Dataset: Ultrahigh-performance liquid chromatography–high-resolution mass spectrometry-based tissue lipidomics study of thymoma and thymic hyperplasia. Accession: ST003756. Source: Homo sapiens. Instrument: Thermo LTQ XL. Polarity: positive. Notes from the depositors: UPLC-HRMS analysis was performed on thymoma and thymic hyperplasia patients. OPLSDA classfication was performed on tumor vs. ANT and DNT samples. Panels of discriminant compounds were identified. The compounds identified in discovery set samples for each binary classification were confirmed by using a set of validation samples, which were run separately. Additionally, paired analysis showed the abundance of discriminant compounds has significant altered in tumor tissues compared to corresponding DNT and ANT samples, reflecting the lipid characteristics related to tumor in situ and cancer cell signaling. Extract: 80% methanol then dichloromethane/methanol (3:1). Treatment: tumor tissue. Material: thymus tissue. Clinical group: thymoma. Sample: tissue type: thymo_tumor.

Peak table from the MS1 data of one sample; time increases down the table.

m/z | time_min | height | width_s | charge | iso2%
784.563 | 7.64 | 1.5e5 | 19 | 1 | 9
784.644 | 7.64 | 4.6e4 | 19 | - | -
813.563 | 7.64 | 1.7e4 | 9 | - | -
198.163 | 7.65 | 6.5e4 | 9 | - | -
775.594 | 7.65 | 5.1e4 | 12 | - | -
772.627 | 7.65 | 2.2e4 | 11 | - | -
772.552 | 7.65 | 2.2e4 | 5 | - | -
118.086 | 7.67 | 1.2e5 | 75 | - | -
724.507 | 7.67 | 4.6e4 | 4 | - | -
772.622 | 7.67 | 3.1e4 | 16 | - | -
793.569 | 7.67 | 3.0e4 | 10 | - | -
758.631 | 7.68 | 2.6e4 | 11 | - | -
177.034 | 7.68 | 2.0e4 | 16 | - | -
189.102 | 7.68 | 1.9e4 | 32 | - | -
848.554 | 7.68 | 1.5e4 | 13 | - | -
810.518 | 7.69 | 2.7e4 | 13 | - | -
758.500 | 7.71 | 3.2e4 | 8 | - | -
810.668 | 7.71 | 3.0e4 | 14 | - | -
810.679 | 7.71 | 2.5e4 | 15 | - | -
773.612 | 7.71 | 2.5e4 | 11 | - | -
725.576 | 7.71 | 2.3e4 | 8 | - | -
811.551 | 7.71 | 1.6e4 | 7 | - | -
759.608 | 7.72 | 2.6e4 | 6 | - | -
725.512 | 7.74 | 6.4e4 | 13 | - | -
198.166 | 7.74 | 5.9e4 | 4 | - | -
810.657 | 7.74 | 3.5e4 | 17 | 1 | -
758.517 | 7.74 | 2.7e4 | 11 | - | -
724.499 | 7.75 | 1.4e5 | 9 | 1 | -
724.565 | 7.75 | 1.1e5 | 8 | - | -
810.567 | 7.75 | 9.1e4 | 10 | 1 | -
724.483 | 7.75 | 7.0e4 | 11 | 1 | -
810.645 | 7.75 | 6.4e4 | 14 | 1 | -
758.537 | 7.75 | 6.4e4 | 20 | - | -
759.552 | 7.75 | 4.6e4 | 20 | - | -
724.468 | 7.75 | 4.3e4 | 17 | 1 | -
724.630 | 7.75 | 3.7e4 | 7 | - | -
724.454 | 7.75 | 3.7e4 | 13 | - | -
724.436 | 7.75 | 3.3e4 | 10 | - | -
772.555 | 7.75 | 2.5e4 | 5 | - | -
810.723 | 7.75 | 2.4e4 | 7 | - | -
784.703 | 7.75 | 2.0e4 | 9 | - | -
811.630 | 7.77 | 4.7e4 | 14 | - | -
200.032 | 7.77 | 3.8e4 | 7 | - | -
786.612 | 7.77 | 2.9e4 | 7 | - | -
788.565 | 7.78 | 3.1e4 | 13 | - | -
785.564 | 7.78 | 3.1e4 | 14 | - | -
811.560 | 7.78 | 2.0e4 | 11 | - | -
747.512 | 7.78 | 2.0e4 | 11 | - | -
160.897 | 7.78 | 1.7e4 | 7 | - | -
810.474 | 7.78 | 1.6e4 | 4 | - | -
200.027 | 7.78 | 1.6e4 | 4 | - | -
551.310 | 7.78 | 1.5e4 | 9 | - | -
708.512 | 7.80 | 1.2e5 | 16 | - | -
1046.792 | 7.80 | 5.0e4 | 16 | - | -
706.513 | 7.80 | 2.7e4 | 13 | - | -
788.595 | 7.80 | 1.9e4 | 22 | - | -
181.385 | 7.80 | 1.6e4 | 11 | - | -
674.512 | 7.81 | 4.6e4 | 21 | - | -
750.511 | 7.81 | 3.6e4 | 17 | - | -
607.377 | 7.81 | 3.6e4 | 11 | 1 | -
181.134 | 7.81 | 3.2e4 | 14 | - | -
769.615 | 7.81 | 2.8e4 | 7 | - | -
810.543 | 7.81 | 2.5e4 | 21 | - | -
601.497 | 7.81 | 1.7e4 | 12 | - | -
746.510 | 7.83 | 4.6e4 | 11 | - | -
200.034 | 7.83 | 4.4e4 | 15 | - | -
837.641 | 7.83 | 3.7e4 | 4 | - | -
966.367 | 7.83 | 2.2e4 | 26 | - | -
701.409 | 7.83 | 1.9e4 | 10 | - | -
762.541 | 7.83 | 1.8e4 | 11 | - | -
790.569 | 7.83 | 1.8e4 | 18 | - | -
685.435 | 7.83 | 1.6e4 | 6 | - | -
724.488 | 7.84 | 6.0e4 | 9 | 1 | -
781.593 | 7.84 | 3.3e4 | 11 | - | -
724.607 | 7.84 | 3.1e4 | 14 | - | -
764.573 | 7.84 | 2.6e4 | 12 | 1 | -
680.524 | 7.84 | 2.2e4 | 8 | - | -
680.533 | 7.84 | 1.8e4 | 8 | - | -
709.515 | 7.86 | 5.3e4 | 14 | 1 | -
680.509 | 7.86 | 4.3e4 | 9 | - | -
1047.796 | 7.86 | 3.3e4 | 18 | - | -
680.448 | 7.86 | 2.8e4 | 11 | 1 | -
751.582 | 7.86 | 2.6e4 | 11 | - | -
834.626 | 7.86 | 2.0e4 | 7 | - | -
680.427 | 7.86 | 2.0e4 | 10 | - | -
753.552 | 7.87 | 1.0e5 | 12 | - | -
889.582 | 7.87 | 2.4e4 | 3 | - | -
750.498 | 7.87 | 2.0e4 | 11 | - | -
758.507 | 7.87 | 1.9e4 | 11 | - | -
784.522 | 7.87 | 1.8e4 | 10 | - | -
552.311 | 7.87 | 1.8e4 | 16 | - | -
386.353 | 7.87 | 1.8e4 | 50 | - | -
847.640 | 7.87 | 1.5e4 | 11 | - | -
198.164 | 7.88 | 5.9e4 | 5 | - | -
784.515 | 7.88 | 2.3e4 | 13 | - | -
724.572 | 7.90 | 7.3e4 | 13 | - | -
680.458 | 7.90 | 3.5e4 | 7 | - | -
495.228 | 7.90 | 2.9e4 | 10 | - | -
495.238 | 7.90 | 2.5e4 | 4 | - | -
752.569 | 7.90 | 2.3e4 | 6 | - | -
104.070 | 7.90 | 2.1e4 | 7 | - | -
582.508 | 7.90 | 2.0e4 | 11 | - | -
806.603 | 7.90 | 1.5e4 | 15 | - | -
658.541 | 7.91 | 1.2e5 | 11 | 1 | -
794.635 | 7.91 | 3.0e4 | 5 | - | -
103.111 | 7.91 | 2.6e4 | 20 | - | -
768.537 | 7.91 | 1.9e4 | 11 | - | -
754.538 | 7.93 | 1.5e5 | 10 | 1 | -
551.303 | 7.93 | 2.9e4 | 15 | - | -
170.066 | 7.93 | 2.2e4 | 24 | - | -
758.643 | 7.93 | 1.7e4 | 11 | - | -
100.736 | 7.94 | 8.4e4 | 10 | - | -
772.627 | 7.94 | 4.3e4 | 8 | - | -
174.160 | 7.94 | 2.1e4 | 22 | - | -
186.044 | 7.96 | 5.0e4 | 26 | - | -
784.545 | 7.96 | 3.5e4 | 15 | - | -
675.516 | 7.96 | 2.2e4 | 20 | - | -
728.539 | 7.96 | 1.7e4 | 4 | - | -
730.539 | 7.96 | 1.5e4 | 11 | - | -
758.536 | 7.97 | 3.8e4 | 5 | - | -
780.553 | 7.97 | 3.7e4 | 12 | - | -
930.605 | 7.97 | 3.1e4 | 17 | - | -
780.634 | 7.97 | 2.8e4 | 12 | - | -
782.601 | 7.97 | 2.4e4 | 16 | - | -
966.338 | 7.97 | 2.3e4 | 8 | - | -
844.620 | 7.97 | 1.9e4 | 17 | - | -
833.584 | 7.97 | 1.6e4 | 13 | - | -
794.584 | 7.99 | 6.0e4 | 11 | - | -
770.631 | 7.99 | 5.9e4 | 14 | - | -
794.639 | 7.99 | 5.2e4 | 9 | 1 | -
768.620 | 7.99 | 4.5e4 | 12 | - | -
167.013 | 7.99 | 4.3e4 | 11 | - | -
810.565 | 7.99 | 4.2e4 | 7 | - | -
759.601 | 7.99 | 3.5e4 | 11 | - | -
719.605 | 7.99 | 2.8e4 | 11 | 1 | -
795.635 | 7.99 | 2.5e4 | 7 | - | -
100.512 | 7.99 | 2.5e4 | 8 | - | -
889.578 | 7.99 | 2.3e4 | 8 | - | -
768.629 | 7.99 | 2.1e4 | 14 | - | -
751.514 | 7.99 | 1.9e4 | 14 | - | -
721.645 | 7.99 | 1.8e4 | 23 | - | -
771.578 | 7.99 | 1.7e4 | 4 | - | -
742.602 | 7.99 | 1.7e4 | 10 | - | -
836.652 | 7.99 | 1.7e4 | 9 | - | -
816.586 | 7.99 | 1.6e4 | 8 | - | -
406.329 | 8.00 | 2.1e4 | 8 | - | -
382.331 | 8.00 | 1.7e4 | 19 | - | -
142.026 | 8.00 | 1.6e4 | 11 | - | -
784.623 | 8.02 | 4.4e4 | 7 | - | -
608.524 | 8.02 | 4.0e4 | 10 | 1 | -
338.342 | 8.02 | 3.8e4 | 19 | - | -
887.562 | 8.02 | 2.0e4 | 5 | - | -
707.542 | 8.02 | 1.7e4 | 17 | - | -
912.647 | 8.02 | 1.6e4 | 12 | - | -
1076.029 | 8.03 | 5.6e4 | 6 | 1 | 38
1098.011 | 8.03 | 5.1e4 | 4 | 1 | -
560.501 | 8.03 | 5.0e4 | 5 | 1 | -
429.404 | 8.03 | 3.1e4 | 8 | - | -
576.475 | 8.03 | 2.9e4 | 4 | - | -
770.555 | 8.03 | 2.3e4 | 6 | - | -
758.632 | 8.03 | 2.1e4 | 5 | - | -
520.508 | 8.05 | 1.7e5 | 9 | 1 | 7
704.560 | 8.05 | 8.2e4 | 9 | 1 | -
746.532 | 8.05 | 4.4e4 | 11 | - | -
921.857 | 8.05 | 2.5e4 | 6 | 1 | -
818.567 | 8.05 | 1.8e4 | 12 | - | -
750.599 | 8.06 | 1.6e4 | 6 | - | -
795.574 | 8.08 | 2.1e4 | 15 | - | -
838.557 | 8.09 | 1.4e5 | 12 | - | -
495.230 | 8.09 | 2.5e4 | 11 | - | -
846.635 | 8.09 | 2.4e4 | 11 | - | -
747.536 | 8.09 | 1.8e4 | 10 | - | -
756.551 | 8.10 | 8.2e4 | 9 | 1 | -
198.165 | 8.10 | 6.7e4 | 8 | - | -
772.523 | 8.10 | 3.9e4 | 8 | 1 | -
200.032 | 8.12 | 3.7e4 | 8 | - | -
770.587 | 8.12 | 3.6e4 | 3 | - | -
736.888 | 8.12 | 2.6e4 | 10 | - | -
734.341 | 8.12 | 2.6e4 | 9 | 2 | -
734.248 | 8.12 | 2.4e4 | 8 | - | -
735.183 | 8.12 | 1.8e4 | 3 | - | -
746.062 | 8.12 | 1.7e4 | 5 | - | -
735.271 | 8.12 | 1.6e4 | 5 | - | -
780.588 | 8.13 | 6.7e4 | 13 | 1 | -
735.523 | 8.13 | 6.0e4 | 7 | - | -
734.281 | 8.13 | 3.0e4 | 7 | 2 | -
840.575 | 8.13 | 2.4e4 | 13 | 1 | -
817.567 | 8.13 | 2.0e4 | 16 | - | -
734.898 | 8.13 | 1.9e4 | 6 | 2 | -
734.883 | 8.13 | 1.8e4 | 6 | - | -
735.001 | 8.13 | 1.6e4 | 5 | - | -
200.034 | 8.15 | 5.1e4 | 6 | - | -
735.449 | 8.15 | 3.0e4 | 10 | - | -
163.128 | 8.15 | 3.0e4 | 7 | - | -
163.240 | 8.15 | 3.0e4 | 5 | - | -
966.296 | 8.15 | 2.5e4 | 4 | - | -
734.873 | 8.15 | 2.2e4 | 7 | - | -
183.770 | 8.15 | 2.0e4 | 9 | - | -
735.074 | 8.15 | 2.0e4 | 5 | - | -
618.431 | 8.15 | 1.9e4 | 4 | - | -
122.096 | 8.15 | 1.7e4 | 18 | - | -
735.196 | 8.15 | 1.7e4 | 4 | - | -
818.520 | 8.15 | 1.5e4 | 10 | - | -
183.645 | 8.16 | 7.7e4 | 13 | - | -
839.560 | 8.16 | 5.9e4 | 11 | - | -
794.570 | 8.16 | 4.3e4 | 20 | - | -
735.440 | 8.16 | 3.7e4 | 10 | - | -
183.896 | 8.16 | 3.5e4 | 12 | - | -
734.943 | 8.16 | 2.1e4 | 7 | - | -
734.310 | 8.16 | 2.0e4 | 8 | - | -
734.694 | 8.18 | 5.9e4 | 10 | - | -
762.533 | 8.18 | 3.5e4 | 19 | - | -
734.861 | 8.18 | 3.3e4 | 7 | - | -
114.066 | 8.18 | 2.0e4 | 14 | - | -
734.632 | 8.19 | 1.7e5 | 13 | 1 | -
166.020 | 8.19 | 1.5e5 | 3 | - | -
734.645 | 8.19 | 1.3e5 | 10 | 1 | -
816.564 | 8.19 | 1.1e5 | 11 | - | -
734.456 | 8.19 | 6.4e4 | 11 | 1 | -
752.561 | 8.19 | 5.7e4 | 12 | 1 | -
735.647 | 8.19 | 5.6e4 | 10 | - | -
734.682 | 8.19 | 5.1e4 | 8 | 1 | -
800.137 | 8.19 | 3.1e4 | 16 | - | -
734.330 | 8.19 | 2.9e4 | 7 | 2 | -
797.623 | 8.19 | 2.9e4 | 10 | - | -
734.320 | 8.19 | 2.7e4 | 5 | 2 | -
734.848 | 8.19 | 2.5e4 | 9 | - | -
734.233 | 8.19 | 2.3e4 | 4 | 2 | -
734.928 | 8.19 | 1.9e4 | 9 | - | -
734.917 | 8.19 | 1.9e4 | 4 | 2 | -
806.569 | 8.19 | 1.6e4 | 6 | - | -
629.505 | 8.19 | 1.5e4 | 9 | - | -
735.609 | 8.21 | 1.3e5 | 11 | - | -
200.036 | 8.21 | 4.8e4 | 4 | - | -
186.855 | 8.21 | 3.9e4 | 11 | - | -
734.390 | 8.21 | 3.0e4 | 10 | - | -
760.809 | 8.21 | 2.8e4 | 4 | - | -
734.797 | 8.21 | 2.7e4 | 14 | - | -
824.614 | 8.21 | 2.6e4 | 17 | - | -
734.910 | 8.21 | 2.3e4 | 9 | 2 | -
734.952 | 8.21 | 1.8e4 | 7 | - | -
760.532 | 8.22 | 1.7e5 | 23 | - | -
734.521 | 8.22 | 1.2e5 | 7 | - | -
166.131 | 8.22 | 9.0e4 | 8 | - | -
734.471 | 8.22 | 6.1e4 | 10 | - | -
758.590 | 8.22 | 4.6e4 | 4 | - | -
736.541 | 8.22 | 3.3e4 | 10 | - | -
734.811 | 8.22 | 3.3e4 | 10 | - | -
186.976 | 8.22 | 1.8e4 | 10 | - | -
198.164 | 8.24 | 9.3e4 | 8 | - | -
760.774 | 8.24 | 6.3e4 | 16 | 1 | -
168.910 | 8.24 | 5.7e4 | 3 | - | -
734.409 | 8.24 | 3.9e4 | 9 | 3 | -
166.242 | 8.24 | 2.2e4 | 7 | - | -
198.246 | 8.24 | 2.1e4 | 15 | - | -
186.983 | 8.24 | 1.9e4 | 9 | - | -
760.196 | 8.24 | 1.8e4 | 5 | - | -
190.650 | 8.24 | 1.8e4 | 13 | - | -
524.648 | 8.24 | 1.7e4 | 11 | - | -
169.021 | 8.25 | 8.8e4 | 3 | - | -
760.744 | 8.25 | 8.5e4 | 17 | - | -
200.039 | 8.25 | 6.8e4 | 7 | - | -
760.317 | 8.25 | 4.5e4 | 29 | 2 | -
761.420 | 8.25 | 4.3e4 | 18 | - | -
734.721 | 8.25 | 3.3e4 | 14 | - | -
761.135 | 8.25 | 3.0e4 | 6 | 3 | -
564.535 | 8.25 | 2.8e4 | 14 | - | -
763.304 | 8.25 | 2.3e4 | 7 | - | -
772.075 | 8.25 | 1.8e4 | 10 | - | -
760.491 | 8.26 | 1.5e5 | 7 | 1 | 22
760.679 | 8.26 | 1.5e5 | 8 | 1 | 17
760.832 | 8.26 | 5.9e4 | 17 | - | -
760.341 | 8.26 | 5.6e4 | 18 | 1 | -
760.959 | 8.26 | 3.4e4 | 14 | 2 | -
763.027 | 8.26 | 3.2e4 | 11 | - | -
761.826 | 8.26 | 2.8e4 | 10 | - | -
761.021 | 8.26 | 2.1e4 | 3 | - | -
760.977 | 8.26 | 2.0e4 | 9 | 3 | -
760.476 | 8.28 | 1.2e5 | 9 | 1 | 23
760.695 | 8.28 | 1.1e5 | 8 | - | -
760.413 | 8.28 | 8.2e4 | 15 | 3 | -
761.490 | 8.28 | 6.5e4 | 5 | 1 | -
760.284 | 8.28 | 4.4e4 | 15 | - | -
761.253 | 8.28 | 3.0e4 | 11 | 2 | -
761.339 | 8.28 | 2.4e4 | 10 | - | -
190.149 | 8.29 | 1.2e5 | 26 | - | -
761.536 | 8.29 | 8.8e4 | 26 | 1 | -
760.910 | 8.29 | 5.1e4 | 8 | - | -
760.888 | 8.29 | 4.9e4 | 17 | 2 | -
190.274 | 8.29 | 4.7e4 | 15 | - | -
761.745 | 8.29 | 4.4e4 | 15 | - | -
760.922 | 8.29 | 4.4e4 | 18 | 2 | -
798.540 | 8.29 | 3.9e4 | 10 | 1 | -
730.540 | 8.29 | 3.8e4 | 8 | - | -
761.199 | 8.29 | 3.6e4 | 9 | - | -
761.013 | 8.29 | 3.0e4 | 11 | 3 | -
761.182 | 8.29 | 2.9e4 | 9 | - | -
241.580 | 8.29 | 2.2e4 | 7 | - | -
766.715 | 8.29 | 1.9e4 | 16 | - | -
762.764 | 8.29 | 1.7e4 | 11 | - | -
760.346 | 8.31 | 5.5e4 | 4 | 2 | -
190.399 | 8.31 | 4.9e4 | 25 | - | -
760.847 | 8.31 | 4.5e4 | 14 | 2 | -
429.470 | 8.31 | 4.2e4 | 9 | - | -
169.132 | 8.31 | 3.9e4 | 9 | - | -
760.302 | 8.31 | 3.5e4 | 12 | 2 | -
760.259 | 8.31 | 3.2e4 | 13 | - | -
761.778 | 8.31 | 2.7e4 | 12 | - | -
315.532 | 8.31 | 2.5e4 | 7 | - | -
761.867 | 8.31 | 2.4e4 | 7 | - | -
618.436 | 8.31 | 2.3e4 | 7 | - | -
780.560 | 8.31 | 1.6e4 | 6 | - | -
761.510 | 8.32 | 8.3e4 | 16 | - | -
761.496 | 8.32 | 7.9e4 | 12 | - | -
760.329 | 8.32 | 4.3e4 | 17 | 2 | -
760.251 | 8.32 | 3.5e4 | 8 | 1 | -
760.929 | 8.32 | 3.5e4 | 13 | 3 | -
761.030 | 8.32 | 3.4e4 | 9 | 3 | -
760.154 | 8.32 | 3.2e4 | 6 | - | -
761.811 | 8.32 | 3.2e4 | 14 | - | -
844.535 | 8.32 | 2.3e4 | 33 | - | -
761.204 | 8.32 | 2.0e4 | 10 | - | -
760.662 | 8.34 | 1.5e5 | 23 | 1 | 25
760.463 | 8.34 | 8.7e4 | 12 | - | -
760.401 | 8.34 | 7.0e4 | 10 | 3 | -
810.673 | 8.34 | 6.2e4 | 4 | - | -
760.387 | 8.34 | 5.0e4 | 13 | 3 | -
760.244 | 8.34 | 3.9e4 | 11 | - | -
760.873 | 8.34 | 3.4e4 | 18 | - | -
760.188 | 8.34 | 2.9e4 | 6 | - | -
761.105 | 8.34 | 2.3e4 | 10 | - | -
771.574 | 8.34 | 2.0e4 | 10 | - | -
198.249 | 8.34 | 1.9e4 | 16 | - | -
760.893 | 8.35 | 6.5e4 | 8 | 2 | -
760.289 | 8.35 | 4.8e4 | 13 | 2 | -
760.273 | 8.35 | 4.3e4 | 13 | 2 | -
761.794 | 8.35 | 2.3e4 | 7 | - | -
761.210 | 8.35 | 1.8e4 | 6 | - | -
763.181 | 8.35 | 1.6e4 | 8 | - | -
760.497 | 8.37 | 1.5e5 | 20 | - | -
760.687 | 8.37 | 1.4e5 | 15 | 1 | -
764.595 | 8.37 | 1.1e5 | 17 | - | -
273.494 | 8.37 | 4.2e4 | 29 | - | -
760.367 | 8.37 | 4.1e4 | 11 | 2 | -
800.131 | 8.37 | 4.0e4 | 23 | - | -
811.710 | 8.37 | 3.5e4 | 10 | - | -
174.579 | 8.37 | 3.3e4 | 10 | - | -
966.303 | 8.37 | 3.2e4 | 8 | - | -
761.043 | 8.37 | 2.6e4 | 8 | - | -
761.299 | 8.37 | 2.6e4 | 7 | 2 | -
761.837 | 8.37 | 2.1e4 | 10 | - | -
760.441 | 8.38 | 8.6e4 | 6 | - | -
760.465 | 8.38 | 8.3e4 | 10 | - | -
810.695 | 8.38 | 6.6e4 | 17 | - | -
810.438 | 8.38 | 5.3e4 | 12 | 3 | -
810.756 | 8.38 | 4.9e4 | 3 | 1 | -
811.663 | 8.38 | 4.1e4 | 6 | - | -
760.232 | 8.38 | 3.2e4 | 15 | - | -
762.749 | 8.38 | 2.7e4 | 12 | - | -
196.383 | 8.38 | 2.0e4 | 9 | - | -
196.371 | 8.38 | 1.9e4 | 12 | - | -
810.822 | 8.38 | 1.9e4 | 8 | - | -
763.331 | 8.38 | 1.8e4 | 17 | - | -
761.786 | 8.38 | 1.6e4 | 8 | - | -
170.066 | 8.38 | 1.6e4 | 10 | - | -
761.657 | 8.39 | 9.2e4 | 25 | - | -
810.526 | 8.39 | 8.5e4 | 14 | - | -
728.551 | 8.39 | 4.7e4 | 16 | - | -
174.467 | 8.39 | 4.5e4 | 9 | - | -
706.575 | 8.39 | 4.2e4 | 13 | 1 | -
196.252 | 8.39 | 3.9e4 | 14 | - | -
811.498 | 8.39 | 3.3e4 | 12 | - | -
811.517 | 8.39 | 3.2e4 | 11 | - | -
760.735 | 8.41 | 7.5e4 | 17 | 1 | -
811.652 | 8.41 | 6.6e4 | 18 | - | -
200.038 | 8.41 | 6.4e4 | 5 | - | -
811.681 | 8.41 | 4.5e4 | 15 | - | -
761.376 | 8.41 | 3.6e4 | 11 | - | -
760.999 | 8.41 | 2.8e4 | 14 | - | -
761.139 | 8.41 | 2.4e4 | 5 | - | -
810.338 | 8.41 | 2.1e4 | 7 | - | -
761.408 | 8.41 | 2.1e4 | 13 | 3 | -
810.935 | 8.41 | 2.0e4 | 12 | - | -
811.630 | 8.42 | 1.5e5 | 14 | - | -
814.610 | 8.42 | 9.1e4 | 10 | - | -
202.653 | 8.42 | 7.1e4 | 16 | - | -
202.903 | 8.42 | 3.5e4 | 17 | - | -
811.768 | 8.42 | 2.7e4 | 10 | - | -
804.566 | 8.42 | 1.9e4 | 7 | - | -
200.032 | 8.44 | 5.3e4 | 7 | - | -
452.482 | 8.44 | 2.7e4 | 15 | - | -
810.530 | 8.45 | 1.0e5 | 11 | 1 | -
198.167 | 8.45 | 9.4e4 | 17 | - | -
760.481 | 8.45 | 8.4e4 | 11 | - | -
810.682 | 8.45 | 8.1e4 | 9 | 1 | -
758.626 | 8.45 | 6.4e4 | 12 | - | -
810.502 | 8.45 | 6.0e4 | 17 | - | -
810.484 | 8.45 | 5.8e4 | 12 | 1 | -
811.529 | 8.45 | 4.9e4 | 10 | - | -
810.459 | 8.45 | 4.6e4 | 15 | - | -
